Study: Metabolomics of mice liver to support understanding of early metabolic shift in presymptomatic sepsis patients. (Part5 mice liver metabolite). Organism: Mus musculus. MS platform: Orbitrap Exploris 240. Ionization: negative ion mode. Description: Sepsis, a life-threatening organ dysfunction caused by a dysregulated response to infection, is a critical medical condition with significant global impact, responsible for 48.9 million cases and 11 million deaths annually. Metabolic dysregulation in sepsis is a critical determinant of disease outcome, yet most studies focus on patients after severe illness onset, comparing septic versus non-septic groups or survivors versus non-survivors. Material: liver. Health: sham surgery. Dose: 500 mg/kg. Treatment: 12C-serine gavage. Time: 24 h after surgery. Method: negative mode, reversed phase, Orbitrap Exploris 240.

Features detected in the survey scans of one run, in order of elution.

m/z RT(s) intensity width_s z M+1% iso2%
515.823 675 2.2e5 3 - - -
116.929 675 2.1e5 5 - - -
527.807 675 1.6e5 4 - - -
98.939 675 1.3e5 4 - - -
660.709 675 1.3e5 5 - - -
145.924 675 1.2e5 4 - - -
132.923 675 1.2e5 4 - - -
500.784 675 1.1e5 5 - - -
183.856 675 1.1e5 3 - - -
350.858 675 8.6e4 3 - - -
201.867 675 7.0e4 4 - - -
597.789 675 5.7e4 7 - - -
174.926 675 5.7e4 7 - - -
259.872 675 5.3e4 5 - - -
288.936 675 4.6e4 124 - - -
274.960 675 4.4e4 94 - - -
231.871 675 4.4e4 77 - - -
262.858 675 3.7e4 9 - - -
219.951 676 1.1e5 24 - - -
212.911 676 8.0e4 6 - - -
241.914 676 6.2e4 5 - - -
175.962 676 5.9e4 13 - - -
127.942 676 4.5e4 13 - - -
271.874 676 4.5e4 55 - - -
124.891 676 4.2e4 5 - - -
126.874 677 4.6e4 245 - - -
166.994 677 3.7e4 11 - - -
340.203 679 5.1e4 35 - - -
154.974 679 4.3e4 17 - - -
458.862 680 5.1e4 253 - - -
672.780 680 4.5e4 46 - - -
102.934 681 7.3e4 11 - - -
793.691 681 4.0e4 29 - - -
178.904 681 3.9e4 21 - - -
223.901 682 1.1e5 11 - - -
463.890 683 4.0e4 26 - - -
617.767 683 3.9e4 29 - - -
171.947 686 4.0e4 18 - - -
199.887 687 5.0e4 18 - - -
544.818 687 4.0e4 31 - - -
644.850 687 3.9e4 7 - - -
610.810 689 4.9e4 182 - - -
136.872 689 4.2e4 11 - - -
146.884 689 3.8e4 18 - - -
579.813 689 3.7e4 12 - - -
519.778 690 4.1e4 49 - - -
209.919 690 3.7e4 11 - - -
172.894 691 5.2e4 27 - - -
333.864 693 3.8e4 13 - - -
223.902 693 1.1e5 14 - - -
271.228 693 4.8e4 6 - - -
266.896 694 4.2e4 26 - - -
251.938 694 3.9e4 24 - - -
308.864 695 4.2e4 96 - - -
102.933 695 6.6e4 14 - - -
594.838 695 4.7e4 16 - - -
358.841 696 4.3e4 42 - - -
219.951 698 8.8e4 22 - - -
156.895 700 4.9e4 20 - - -
582.881 700 4.0e4 116 - - -
339.233 700 4.6e4 4 - - -
348.839 700 3.9e4 32 - - -
530.792 700 3.8e4 16 - - -
124.891 701 3.7e4 46 - - -
101.981 702 3.7e4 20 - - -
515.824 702 1.8e5 3 - - -
527.808 702 1.1e5 3 - - -
223.902 702 1.1e5 7 - - -
132.923 702 9.2e4 2 - - -
183.856 702 9.0e4 9 - - -
201.867 702 5.8e4 5 - - -
262.858 702 5.1e4 11 - - -
293.179 702 3.8e4 9 - - -
325.907 703 4.1e4 13 - - -
372.901 704 4.1e4 21 - - -
418.846 704 3.7e4 11 - - -
327.906 704 3.7e4 5 - - -
680.058 705 1.3e5 5 1 62 43
670.029 705 8.6e4 5 1 58 52
518.831 705 4.0e4 34 - - -
500.784 706 8.8e4 7 - - -
83.931 706 5.5e4 11 - - -
309.857 706 5.2e4 24 - - -
223.951 706 4.8e4 80 - - -
104.929 706 4.3e4 29 - - -
550.799 706 4.1e4 68 - - -
489.826 706 4.0e4 44 - - -
136.906 706 4.0e4 53 - - -
114.949 706 3.8e4 25 - - -
657.717 706 3.7e4 7 - - -
98.939 706 1.5e5 3 - - -
99.926 706 1.4e5 7 - - -
130.936 706 1.4e5 3 - - -
515.823 706 1.3e5 3 - - -
134.895 706 1.1e5 4 - - -
338.874 706 1.1e5 4 - - -
498.785 706 8.2e4 8 - - -
241.914 706 8.1e4 7 - - -
102.934 706 8.1e4 14 - - -
259.872 706 5.2e4 5 - - -
561.865 706 4.8e4 9 - - -
174.926 706 4.7e4 17 - - -
251.915 706 4.3e4 9 - - -
306.925 706 4.1e4 3 - - -
146.884 706 4.1e4 22 - - -
202.929 706 3.9e4 5 - - -
166.994 707 3.9e4 26 - - -
340.203 707 3.8e4 11 - - -
319.890 708 3.7e4 16 - - -
793.690 708 3.7e4 18 - - -
184.890 710 4.5e4 144 - - -
191.932 710 5.8e4 53 - - -
488.808 710 3.8e4 7 - - -
426.829 711 3.7e4 36 - - -
178.904 712 3.8e4 8 - - -
186.934 712 3.7e4 34 - - -
355.850 712 3.7e4 10 - - -
89.941 716 4.1e4 28 - - -
223.901 716 1.3e5 12 - - -
171.947 716 4.7e4 28 - - -
522.776 716 4.0e4 18 - - -
327.906 716 3.8e4 49 - - -
451.808 717 4.6e4 69 - - -
557.871 717 4.4e4 67 - - -
538.800 717 3.7e4 13 - - -
200.859 718 1.6e5 3 - - -
302.874 718 4.9e4 58 - - -
553.876 718 4.5e4 21 - - -
516.824 718 4.4e4 7 - - -
624.707 718 4.0e4 12 - - -
793.690 718 3.9e4 10 - - -
224.909 719 4.3e4 36 - - -
582.881 720 5.6e4 16 - - -
544.818 720 4.0e4 33 - - -
100.953 721 3.8e4 14 - - -
223.901 722 1.0e5 5 - - -
462.879 722 6.9e4 5 - - -
541.824 722 3.9e4 10 - - -
219.951 723 1.1e5 30 - - -
318.798 725 4.1e4 79 - - -
115.921 725 2.7e5 3 - - -
515.823 725 2.0e5 3 - - -
98.939 725 1.8e5 3 - - -
338.874 725 1.7e5 3 - - -
132.923 725 1.3e5 3 - - -
223.901 725 1.1e5 7 - - -
350.858 725 7.8e4 4 - - -
262.859 725 7.3e4 2 - - -
158.939 725 6.9e4 3 - - -
147.947 725 6.7e4 14 - - -
114.949 725 6.2e4 7 - - -
561.865 725 6.2e4 13 - - -
83.931 725 5.8e4 10 - - -
597.790 725 4.3e4 5 - - -
464.163 725 4.0e4 9 - - -
251.915 725 3.8e4 18 - - -
102.934 727 7.8e4 3 - - -
104.929 729 4.2e4 34 - - -
462.878 729 7.5e4 13 - - -
672.780 729 4.5e4 36 - - -
604.792 730 5.2e4 134 - - -
398.887 730 3.7e4 10 - - -
669.749 732 3.8e4 29 - - -
102.934 733 7.6e4 8 - - -
154.974 733 4.2e4 47 - - -
212.921 734 5.9e4 32 - - -
271.874 734 3.9e4 43 - - -
261.881 734 3.8e4 6 - - -
350.857 734 3.7e4 5 - - -
793.691 735 3.7e4 19 - - -
219.951 735 1.0e5 17 - - -
165.894 736 4.0e4 5 - - -
372.901 736 3.8e4 24 - - -
223.901 737 1.4e5 22 - - -
174.926 737 4.2e4 7 - - -
285.853 737 3.7e4 65 - - -
102.934 738 7.6e4 7 - - -
325.907 738 3.7e4 27 - - -
346.864 739 3.8e4 23 - - -
327.831 739 5.5e4 117 - - -
235.858 740 6.7e4 206 - - -
112.988 740 4.3e4 5 - - -
256.867 740 3.8e4 77 - - -
507.876 740 3.7e4 51 - - -
124.891 741 3.8e4 12 - - -
468.817 742 4.0e4 25 - - -
162.934 743 4.1e4 7 - - -
463.890 743 3.9e4 22 - - -
305.870 744 4.5e4 88 - - -
454.135 745 5.7e4 7 - - -
340.203 745 3.7e4 14 - - -
464.163 745 8.1e4 7 - - -
474.192 745 7.8e4 9 - - -
168.836 745 3.7e4 18 - - -
127.942 746 4.6e4 34 - - -
156.895 746 4.1e4 72 - - -
357.922 747 4.8e4 86 - - -
83.931 747 4.3e4 26 - - -
146.884 747 4.0e4 21 - - -
171.947 747 4.0e4 16 - - -
285.853 747 3.8e4 15 - - -
200.859 747 1.9e5 3 - - -
515.823 747 1.9e5 3 - - -
338.874 747 1.6e5 3 - - -
219.951 747 1.2e5 28 - - -
500.784 747 8.6e4 3 - - -
350.858 747 6.9e4 4 - - -
262.858 747 5.3e4 16 - - -
673.742 747 4.7e4 113 - - -
178.961 747 3.9e4 5 - - -
624.755 748 3.9e4 49 - - -
157.863 749 4.1e4 12 - - -
672.780 749 3.7e4 42 - - -
790.695 751 4.3e4 5 - - -
348.839 751 4.2e4 27 - - -
166.994 752 3.8e4 56 - - -
302.874 752 3.7e4 4 - - -
175.962 752 6.6e4 19 - - -
188.888 752 4.9e4 89 - - -
462.878 753 7.8e4 15 - - -
102.934 754 8.0e4 13 - - -
104.929 754 4.5e4 9 - - -
124.891 755 3.8e4 13 - - -
294.880 756 4.1e4 65 - - -
223.901 756 1.2e5 17 - - -
200.859 756 4.2e4 7 - - -
159.887 757 4.0e4 30 - - -
309.857 758 4.4e4 51 - - -
244.884 758 4.4e4 7 - - -
539.825 758 3.7e4 24 - - -
318.798 758 4.7e4 3 - - -
172.894 758 4.3e4 66 - - -
182.902 758 4.1e4 32 - - -
173.876 760 3.7e4 11 - - -
123.911 760 3.7e4 39 - - -
233.890 760 5.0e4 66 - - -
141.936 760 3.8e4 17 - - -
515.823 762 2.7e5 3 1 11 -
527.808 762 1.4e5 3 - - -
365.884 762 4.8e4 12 - - -
597.790 762 4.6e4 10 - - -
89.941 762 4.1e4 23 - - -
162.934 762 3.9e4 24 - - -
678.796 762 3.8e4 10 - - -
793.691 763 3.9e4 6 - - -
541.824 764 4.0e4 11 - - -
582.881 765 4.1e4 12 - - -
437.814 767 3.8e4 14 - - -
231.871 768 4.3e4 32 - - -
518.831 768 4.1e4 61 - - -
257.920 768 4.1e4 67 - - -
271.874 768 3.6e4 21 - - -
550.799 769 4.2e4 9 - - -
305.870 769 3.7e4 29 - - -
318.798 770 4.2e4 6 - - -
766.693 770 4.2e4 4 - - -
617.768 770 4.6e4 9 - - -
102.933 771 7.8e4 15 - - -
754.740 771 5.2e4 83 - - -
224.909 771 4.1e4 32 - - -
166.994 771 3.7e4 20 - - -
219.845 772 6.3e4 51 - - -
263.866 773 5.1e4 67 - - -
327.906 773 3.7e4 14 - - -
266.896 773 3.7e4 34 - - -
115.921 774 2.4e5 5 - - -
183.856 774 1.7e5 4 - - -
98.939 774 1.7e5 5 - - -
338.874 774 1.7e5 3 - - -
212.911 774 1.3e5 5 - - -
201.867 774 1.1e5 4 - - -
498.785 774 1.1e5 3 - - -
212.921 774 7.1e4 19 - - -
158.939 774 6.6e4 7 - - -
280.869 774 5.5e4 4 - - -
142.929 774 5.4e4 6 - - -
114.949 774 4.7e4 6 - - -
223.901 774 1.2e5 18 - - -
102.934 774 8.2e4 9 - - -
346.864 774 4.7e4 26 - - -
544.819 774 4.3e4 59 - - -
89.941 774 3.9e4 37 - - -
342.854 774 3.7e4 46 - - -
83.931 776 4.5e4 19 - - -
127.942 776 4.4e4 14 - - -
483.791 777 3.9e4 6 - - -
325.906 777 3.8e4 5 - - -
101.981 778 4.4e4 14 - - -
262.858 779 3.7e4 19 - - -
199.887 779 4.4e4 87 - - -
171.947 779 3.7e4 14 - - -
454.135 781 2.8e5 7 1 25 62
464.164 781 2.6e5 7 1 24 31
477.141 781 1.0e5 6 - - -
536.166 781 7.0e4 5 - - -
487.170 781 6.9e4 6 - - -
429.266 781 5.2e4 5 - - -
756.024 781 5.0e4 6 - - -
503.156 781 4.2e4 4 - - -
223.901 781 1.1e5 8 - - -
474.192 781 1.1e5 8 1 33 -
766.053 781 8.5e4 7 - - -
479.138 781 4.7e4 4 - - -
526.137 781 4.7e4 6 - - -
318.798 781 3.7e4 14 - - -
464.802 782 4.2e4 26 - - -
117.000 782 3.8e4 31 - - -
462.878 783 6.8e4 29 - - -
102.934 783 6.1e4 3 - - -
489.826 784 4.8e4 122 - - -
474.781 785 3.8e4 70 - - -
182.902 785 4.6e4 60 - - -
260.917 787 4.8e4 43 - - -
538.801 787 3.7e4 21 - - -
463.890 788 3.8e4 24 - - -
266.896 789 4.1e4 14 - - -
256.868 789 4.0e4 41 - - -
200.859 790 2.6e5 4 - - -
515.823 790 1.6e5 3 - - -
223.902 790 1.4e5 27 - - -
98.939 790 1.3e5 5 - - -
500.784 790 8.5e4 3 - - -
83.931 790 4.4e4 8 - - -
372.901 790 4.1e4 16 - - -
451.808 790 4.0e4 47 - - -
220.945 790 3.8e4 5 - - -
218.952 790 3.8e4 11 - - -
219.951 791 1.4e5 26 - - -
132.923 791 5.0e4 11 - - -
557.871 791 4.4e4 29 - - -
251.938 791 4.6e4 39 - - -
285.853 791 4.5e4 29 - - -
519.778 791 4.3e4 125 - - -
324.908 792 3.9e4 14 - - -
102.934 793 9.0e4 6 - - -
104.929 793 4.1e4 3 - - -
278.890 793 4.7e4 165 - - -
365.884 795 4.2e4 11 - - -
290.890 795 3.7e4 3 - - -
384.874 796 3.7e4 9 - - -
200.859 797 2.1e5 3 - - -
527.808 797 1.7e5 3 - - -
597.791 797 6.2e4 3 - - -
678.796 797 4.4e4 6 - - -
178.961 797 4.0e4 5 - - -
417.849 797 3.7e4 28 - - -
582.881 799 4.1e4 68 - - -
141.936 800 3.8e4 24 - - -
102.934 801 6.9e4 11 - - -
104.929 801 3.9e4 22 - - -
793.690 801 3.8e4 67 - - -
372.901 802 4.1e4 27 - - -
324.835 803 4.6e4 89 - - -
250.884 803 4.5e4 100 - - -
186.934 804 3.7e4 13 - - -
178.904 804 3.7e4 25 - - -
175.962 804 4.8e4 4 - - -
321.872 805 3.8e4 26 - - -
134.895 806 9.7e4 3 - - -
241.914 806 6.3e4 14 - - -
496.790 806 4.9e4 258 - - -
202.929 806 4.2e4 14 - - -
148.939 806 3.7e4 3 - - -
308.864 807 4.5e4 22 - - -
102.934 808 7.9e4 7 - - -
101.981 808 4.1e4 16 - - -
507.875 808 3.7e4 20 - - -
624.707 808 3.9e4 55 - - -
214.880 810 3.9e4 14 - - -
553.876 811 3.9e4 17 - - -
349.867 812 5.3e4 13 - - -
669.749 813 3.9e4 49 - - -
200.859 814 1.4e5 4 - - -
175.961 814 4.8e4 11 - - -
426.829 814 3.8e4 5 - - -
123.902 815 2.4e5 106 - - -
251.915 815 3.8e4 28 - - -
350.858 815 3.8e4 13 - - -
518.831 816 4.3e4 60 - - -
517.779 816 3.9e4 23 - - -
667.704 818 3.8e4 9 - - -
223.902 819 1.3e5 13 - - -
597.790 819 4.4e4 10 - - -
124.891 820 4.3e4 14 - - -
579.811 820 3.8e4 7 - - -
556.720 820 3.8e4 6 - - -
191.932 820 5.5e4 9 - - -
102.934 821 6.9e4 10 - - -
462.878 822 5.8e4 5 - - -
302.874 822 4.6e4 94 - - -
437.814 822 4.0e4 17 - - -
199.887 823 5.0e4 53 - - -
198.932 824 4.6e4 163 - - -
174.926 825 5.1e4 51 - - -
426.829 825 3.9e4 33 - - -
271.874 826 3.7e4 48 - - -
102.934 827 7.9e4 10 - - -
156.895 827 4.0e4 32 - - -
223.901 828 1.2e5 15 - - -
200.859 829 2.4e5 4 - - -
